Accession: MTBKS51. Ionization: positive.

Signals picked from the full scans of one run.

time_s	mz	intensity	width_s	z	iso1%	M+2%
1021	525.500	1.8e2	6	-	-	-
1021	530.453	1.8e2	21	-	-	-
1021	559.480	1.8e2	14	-	-	-
1021	509.470	1.8e2	16	-	-	-
1021	410.351	1.7e2	48	-	-	-
1021	493.436	1.7e2	27	-	-	-
1021	544.470	1.7e2	17	-	-	-
1021	495.457	1.6e2	4	-	-	-
1022	580.565	3.9e2	136	-	-	-
1022	620.595	3.5e2	100	1	58	-
1022	572.469	3.0e2	14	-	-	-
1022	582.578	2.9e2	48	-	-	-
1022	568.568	2.5e2	4	1	50	-
1022	573.475	2.1e2	7	-	-	-
1022	556.450	1.9e2	20	-	-	-
1022	526.418	1.9e2	17	-	-	-
1022	531.438	1.7e2	5	-	-	-
1022	476.410	1.6e2	88	-	-	-
1022	512.408	1.6e2	11	-	-	-
1022	604.566	3.5e2	101	-	-	-
1022	605.560	2.1e2	33	-	-	-
1022	526.423	2.0e2	54	-	-	-
1022	626.546	1.9e2	9	-	-	-
1022	505.433	1.8e2	20	-	-	-
1022	601.507	1.8e2	4	-	-	-
1022	758.206	1.6e2	16	-	-	-
1023	634.608	3.0e2	31	-	-	-
1023	600.512	2.6e2	12	-	-	-
1023	570.463	2.6e2	88	-	-	-
1023	558.485	2.0e2	24	-	-	-
1023	670.582	1.8e2	17	-	-	-
1023	440.359	3.0e2	32	-	-	-
1023	596.594	2.9e2	38	-	-	-
1023	568.561	2.9e2	9	-	-	-
1023	571.461	2.0e2	10	-	-	-
1023	609.595	1.9e2	26	-	-	-
1023	613.530	1.6e2	5	-	-	-
1024	638.640	1.6e2	21	-	-	-
1024	624.614	1.9e2	5	-	-	-
1025	524.503	3.6e2	63	-	-	-
1025	618.578	3.4e2	71	1	60	-
1025	616.562	2.7e2	30	-	-	-
1025	600.530	1.9e2	7	-	-	-
1025	542.437	1.8e2	22	-	-	-
1025	538.520	3.8e2	48	-	-	-
1025	494.458	2.8e2	46	-	-	-
1025	593.565	2.1e2	37	-	-	-
1025	584.501	1.9e2	5	-	-	-
1025	595.581	1.9e2	57	-	-	-
1026	588.533	2.7e2	55	-	-	-
1026	656.565	2.2e2	34	-	-	-
1026	628.549	2.3e2	10	-	-	-
1026	512.506	2.1e2	44	-	-	-
1026	684.591	1.7e2	7	-	-	-
1026	451.391	1.6e2	61	-	-	-
1027	468.414	2.6e2	13	-	-	-
1027	529.423	2.2e2	33	-	-	-
1027	391.283	1.7e2	3	-	-	-
1027	575.522	1.6e2	4	-	-	-
1027	579.549	2.3e2	63	-	-	-
1027	551.518	2.3e2	26	-	-	-
1027	525.504	1.8e2	5	-	-	-
1028	568.564	2.7e2	41	-	-	-
1028	532.472	2.5e2	83	-	-	-
1028	526.521	2.2e2	31	-	-	-
1028	644.588	2.2e2	21	-	-	-
1028	664.648	1.7e2	8	-	-	-
1028	587.513	1.6e2	6	-	-	-
1028	572.465	3.1e2	5	-	-	-
1028	540.537	2.1e2	3	1	46	-
1028	526.427	1.8e2	3	-	-	-
1028	533.470	1.8e2	38	-	-	-
1028	557.455	1.7e2	25	-	-	-
1029	594.579	3.9e2	53	-	-	-
1029	537.504	2.3e2	43	-	-	-
1029	626.559	1.7e2	3	-	-	-
1029	672.623	1.6e2	5	-	-	-
1029	592.566	4.1e2	133	-	-	-
1029	556.454	2.1e2	15	-	-	-
1029	424.369	1.8e2	27	-	-	-
1030	531.434	1.8e2	4	-	-	-
1030	609.595	1.7e2	25	-	-	-
1030	601.515	1.7e2	8	-	-	-
1030	560.504	2.8e2	90	-	-	-
1030	438.388	2.2e2	70	-	-	-
1030	410.352	2.0e2	22	-	-	-
1031	764.520	6.7e2	6	1	47	-
1031	750.507	4.2e2	5	1	63	-
1031	552.534	3.7e2	45	1	50	-
1031	602.548	2.8e2	28	-	-	-
1031	633.592	2.0e2	15	-	-	-
1031	695.501	1.8e2	5	-	-	-
1031	445.315	1.8e2	22	-	-	-
1031	505.437	1.7e2	13	-	-	-
1031	493.443	1.7e2	7	-	-	-
1032	763.502	6.4e2	6	-	-	-
1032	663.446	3.9e2	6	1	54	22
1032	694.486	2.8e2	6	-	-	-
1032	708.498	2.2e2	5	-	-	-
1032	396.335	2.0e2	48	-	-	-
1032	542.438	1.9e2	9	-	-	-
1033	482.437	3.1e2	6	-	-	-
1033	577.533	2.1e2	39	-	-	-
1033	672.614	1.7e2	7	-	-	-
1034	419.320	2.2e2	28	-	-	-
1034	600.524	2.0e2	8	-	-	-
1034	621.586	1.9e2	5	-	-	-
1034	521.471	1.8e2	46	-	-	-
1034	606.581	4.0e2	127	-	-	-
1034	628.552	2.2e2	9	-	-	-
1034	507.456	1.9e2	86	-	-	-
1034	511.489	1.6e2	32	-	-	-
1035	484.380	3.1e2	79	-	-	-
1035	567.546	1.9e2	8	-	-	-
1035	575.513	1.7e2	10	-	-	-
1035	440.359	2.8e2	19	-	-	-
1035	644.594	2.1e2	9	-	-	-
1035	650.640	1.8e2	7	1	60	-
1036	642.576	1.7e2	5	-	-	-
1036	615.515	1.9e2	16	-	-	-
1036	561.494	1.8e2	9	-	-	-
1037	506.458	2.5e2	14	-	-	-
1037	507.450	1.9e2	3	-	-	-
1037	571.467	1.8e2	11	-	-	-
1037	573.471	2.1e2	14	-	-	-
1038	684.189	6.3e2	9	1	61	50
1038	570.467	2.6e2	31	-	-	-
1038	662.636	2.1e2	47	-	-	-
1038	542.435	1.9e2	6	-	-	-
1038	584.497	1.7e2	13	-	-	-
1038	674.635	1.6e2	5	-	-	-
1039	596.593	2.8e2	16	-	-	-
1039	628.542	2.0e2	4	-	-	-
1039	699.584	1.8e2	22	-	-	-
1039	424.372	1.7e2	8	-	-	-
1039	640.564	1.6e2	8	-	-	-
1039	604.563	3.4e2	34	-	-	-
1039	556.455	1.9e2	8	-	-	-
1039	495.453	1.6e2	17	-	-	-
1040	581.567	1.9e2	47	-	-	-
1040	547.487	1.7e2	21	-	-	-
1040	454.395	2.7e2	5	-	-	-
1040	601.519	1.8e2	5	-	-	-
1040	557.462	1.6e2	8	-	-	-
1041	600.532	2.1e2	7	-	-	-
1041	672.602	1.9e2	6	-	-	-
1041	642.568	1.8e2	9	-	-	-
1041	548.501	3.4e2	5	-	-	-
1041	596.598	2.7e2	9	1	44	-
1041	593.564	2.1e2	20	-	-	-
1041	493.436	1.7e2	12	-	-	-
1042	700.599	2.1e2	13	-	-	-
1042	549.503	2.0e2	12	-	-	-
1042	466.425	2.2e2	49	-	-	-
1042	526.424	1.8e2	9	-	-	-
1042	860.650	1.8e2	2	1	59	-
1042	445.320	1.7e2	16	-	-	-
1042	505.430	1.7e2	7	-	-	-
1042	530.450	1.6e2	4	-	-	-
1043	622.607	3.1e2	42	-	-	-
1043	634.607	3.0e2	28	-	-	-
1043	656.576	2.0e2	9	-	-	-
1043	563.515	2.2e2	22	-	-	-
1043	531.437	1.7e2	10	-	-	-
1044	816.623	2.2e2	4	1	56	-
1044	575.518	1.6e2	9	-	-	-
1044	610.609	2.5e2	24	-	-	-
1044	586.517	1.9e2	10	-	-	-
1045	772.597	2.5e2	5	1	63	-
1045	525.503	1.7e2	36	-	-	-
1045	622.611	2.9e2	16	-	-	-
1046	595.578	1.9e2	13	-	-	-
1046	495.452	1.8e2	7	-	-	-
1046	505.437	1.7e2	16	-	-	-
1046	728.577	3.2e2	5	-	-	-
1046	450.398	1.7e2	31	-	-	-
1047	684.564	3.4e2	5	1	56	-
1047	573.475	1.9e2	7	-	-	-
1047	468.439	1.8e2	5	-	-	-
1047	633.588	1.6e2	2	-	-	-
1047	498.493	1.6e2	62	-	-	-
1047	575.511	1.9e2	3	-	-	-
1047	476.413	1.7e2	27	-	-	-
1047	587.511	1.6e2	7	-	-	-
1048	644.588	2.4e2	35	-	-	-
1048	600.517	2.3e2	17	-	-	-
1048	542.438	1.9e2	10	-	-	-
1048	642.559	1.9e2	5	-	-	-
1048	561.500	1.7e2	16	-	-	-
1048	547.481	1.7e2	9	-	-	-
1048	595.586	1.6e2	4	-	-	-
1048	603.547	1.8e2	7	-	-	-
1048	553.533	1.8e2	3	-	-	-
1049	506.458	2.8e2	20	-	-	-
1049	605.561	2.1e2	14	-	-	-
1049	641.538	1.7e2	8	-	-	-
1049	601.496	2.0e2	5	-	-	-
1050	636.621	2.7e2	23	-	-	-
1050	556.449	1.9e2	8	-	-	-
1050	575.519	1.8e2	5	-	-	-
1050	481.440	1.7e2	10	-	-	-
1050	584.489	1.7e2	5	-	-	-
1051	540.534	2.5e2	26	-	-	-
1051	558.485	2.0e2	31	-	-	-
1051	509.469	2.0e2	21	-	-	-
1051	539.521	2.0e2	44	-	-	-
1051	410.354	2.0e2	10	-	-	-
1051	476.408	1.7e2	5	-	-	-
1051	508.473	3.6e2	64	1	48	-
1051	553.516	2.5e2	3	-	-	-
1051	513.407	1.8e2	20	-	-	-
1052	464.412	2.1e2	76	-	-	-
1052	557.446	1.9e2	5	-	-	-
1052	642.574	1.9e2	4	-	-	-
1052	616.555	2.5e2	11	-	-	-
1053	573.470	1.9e2	3	-	-	-
1053	670.581	1.9e2	18	-	-	-
1053	533.467	1.8e2	19	-	-	-
1053	656.578	1.8e2	3	-	-	-
1053	526.424	1.6e2	8	-	-	-
1054	410.349	2.0e2	4	-	-	-
1054	531.444	1.9e2	8	-	-	-
1054	650.627	2.3e2	3	-	-	-
1054	575.510	1.7e2	5	-	-	-
1055	102.129	2.0e2	92	-	-	-
1056	776.215	2.0e2	3	1	67	53
1056	539.517	1.8e2	8	-	-	-
1056	144.981	5.5e2	13	-	-	-
1056	468.438	1.7e2	6	-	-	-
1057	357.258	2.1e2	47	1	27	-
1057	401.283	2.5e2	12	-	-	-
1058	445.315	2.3e2	8	-	-	-
1058	650.638	2.2e2	7	-	-	-
1058	482.440	2.5e2	3	-	-	-
1058	638.633	1.6e2	9	-	-	-
1059	600.525	2.1e2	4	-	-	-
1059	565.539	1.6e2	4	-	-	-
1060	650.629	2.3e2	5	-	-	-
1060	452.407	2.1e2	51	-	-	-
1061	660.621	2.2e2	67	-	-	-
1061	568.558	2.2e2	6	-	-	-
1061	526.522	2.0e2	13	-	-	-
1061	644.595	2.0e2	4	-	-	-
1061	547.482	2.0e2	11	-	-	-
1061	464.412	1.9e2	12	-	-	-
1061	553.532	1.9e2	9	-	-	-
1061	609.597	1.8e2	5	-	-	-
1061	658.602	1.7e2	3	-	-	-
1061	646.607	2.5e2	62	1	50	-
1061	602.547	2.5e2	21	-	-	-
1061	579.543	2.3e2	8	-	-	-
1061	529.428	1.9e2	11	-	-	-
1061	670.587	1.9e2	7	-	-	-
1061	490.425	1.8e2	63	-	-	-
1061	674.633	1.8e2	26	-	-	-
1061	619.574	1.8e2	9	-	-	-
1061	530.452	1.7e2	20	-	-	-
1062	565.534	2.2e2	51	-	-	-
1062	624.623	1.9e2	9	-	-	-
1062	519.451	1.9e2	18	-	-	-
1062	526.426	1.9e2	7	-	-	-
1062	512.507	1.8e2	10	-	-	-
1062	476.411	1.8e2	15	-	-	-
1062	575.514	1.6e2	5	-	-	-
1062	478.428	2.3e2	70	-	-	-
1062	586.505	2.2e2	8	-	-	-
1063	507.452	2.0e2	27	-	-	-
1063	676.638	1.9e2	6	-	-	-
1063	642.567	1.9e2	13	-	-	-
1063	424.372	1.6e2	17	-	-	-
1063	506.459	2.6e2	9	-	-	-
1063	648.622	2.5e2	53	-	-	-
1063	410.348	2.3e2	10	-	-	-
1063	593.564	2.2e2	9	-	-	-
1063	518.460	2.2e2	5	-	-	-
1063	662.639	2.1e2	5	-	-	-
1063	605.560	2.0e2	5	-	-	-
1063	567.548	1.8e2	25	-	-	-
1063	396.333	1.8e2	6	-	-	-
1063	473.368	1.6e2	7	-	-	-
1064	552.533	3.6e2	14	-	-	-
1064	528.417	2.8e2	8	-	-	-
1064	496.468	2.8e2	10	-	-	-
1064	532.472	2.3e2	8	-	-	-
1064	556.451	2.3e2	7	-	-	-
1064	466.427	2.1e2	11	-	-	-
1064	523.489	2.0e2	36	-	-	-
1064	607.579	1.9e2	16	-	-	-
1064	585.483	1.8e2	18	-	-	-
1064	493.440	1.8e2	16	-	-	-
1064	487.384	1.8e2	8	-	-	-
1064	489.401	1.7e2	3	-	-	-
1064	575.520	1.6e2	12	-	-	-
1064	477.407	1.6e2	57	-	-	-
1064	622.608	2.9e2	12	-	-	-
1064	636.621	2.7e2	15	-	-	-
1064	596.594	2.4e2	13	-	-	-
1064	591.548	2.2e2	38	-	-	-
1064	621.590	2.2e2	8	-	-	-
1064	504.441	2.1e2	69	-	-	-
1064	628.551	2.0e2	10	-	-	-
1064	491.422	1.7e2	10	-	-	-
1065	620.595	3.1e2	13	-	-	-
1065	540.534	2.5e2	9	1	38	-
1065	616.562	2.5e2	17	-	-	-
1065	656.566	2.4e2	13	-	-	-
1065	563.516	2.2e2	6	-	-	-
1065	518.454	2.2e2	5	-	-	-
1065	542.439	2.0e2	10	-	-	-
1065	539.522	1.8e2	5	-	-	-
1065	584.496	1.7e2	6	-	-	-
1065	559.472	1.7e2	4	-	-	-
1065	572.477	3.1e2	7	-	-	-
1065	551.517	2.2e2	17	-	-	-
1065	535.488	2.1e2	33	-	-	-
1065	603.540	2.0e2	4	-	-	-
1065	465.406	1.9e2	14	-	-	-
1065	505.434	1.8e2	10	-	-	-
1065	481.436	1.7e2	10	-	-	-
1065	591.553	1.7e2	4	-	-	-
1065	488.407	1.6e2	27	-	-	-
1065	609.588	1.6e2	3	-	-	-
1066	549.499	2.3e2	20	-	-	-
1066	646.611	2.2e2	5	-	-	-
1066	581.567	1.8e2	4	-	-	-
1066	517.434	1.7e2	7	-	-	-
1066	568.557	2.5e2	3	1	43	-
1066	531.442	2.0e2	4	-	-	-
1066	521.469	2.0e2	10	-	-	-
1066	445.321	2.0e2	7	-	-	-
1066	498.393	2.0e2	84	-	-	-
1066	571.470	1.7e2	5	-	-	-
1066	503.418	1.7e2	15	-	-	-
1066	589.528	1.6e2	2	-	-	-
1067	684.586	2.0e2	7	-	-	-
1068	146.982	4.7e2	14	-	-	-
1068	103.957	3.4e2	5	-	-	-
1068	486.814	7.5e2	3	1	34	76
1068	527.840	4.2e2	3	1	37	-
1068	445.789	1.8e2	3	-	-	-
1069	102.509	6.2e2	2	-	-	-
1069	192.980	4.5e2	2	-	-	-
1069	152.956	3.5e2	2	-	-	-
1069	104.508	3.0e2	2	-	-	-
1069	107.963	2.6e2	2	-	-	-
1069	109.964	1.9e2	2	-	-	-
1069	560.666	1.6e2	2	-	-	-
1069	103.508	4.3e2	2	-	-	-
1069	180.955	2.9e2	4	-	-	-
1069	289.855	2.6e2	3	-	-	-
1070	139.927	5.3e2	3	-	-	-
1070	141.924	5.2e2	3	-	-	-
1070	143.923	3.7e2	3	-	-	-
1070	184.950	3.0e2	2	-	-	-
1070	121.962	1.9e2	8	-	-	-
1070	172.957	8.2e2	3	-	-	-
1070	174.957	4.2e2	3	-	-	-
1070	144.984	3.7e2	3	-	-	-
1070	146.984	2.1e2	3	-	-	-
1071	131.932	4.6e2	3	-	-	-
1073	153.956	1.7e2	7	-	-	-
1073	110.019	4.9e2	15	-	-	-
1074	158.961	7.5e2	18	-	-	-
1074	154.991	4.9e2	14	-	-	-
1074	295.882	2.3e2	8	-	-	-
1075	182.984	6.4e2	12	1	15	-
1075	299.892	1.9e2	8	-	-	-
1075	141.955	9.6e2	33	-	-	-
1075	128.954	2.6e2	19	-	-	-
1076	130.968	3.6e2	21	-	-	-
1076	111.980	2.0e2	9	-	-	-
1076	159.971	1.8e2	18	-	-	-
1078	142.965	1.6e2	19	-	-	-
1078	287.886	4.5e2	13	-	-	-
1079	258.885	3.5e2	18	-	-	-
1080	363.787	1.6e2	15	-	-	-
1080	139.968	1.6e2	19	-	-	-
1080	246.863	2.9e2	16	-	-	-
1081	113.960	8.4e2	30	-	-	-
1082	111.975	1.8e2	12	-	-	-
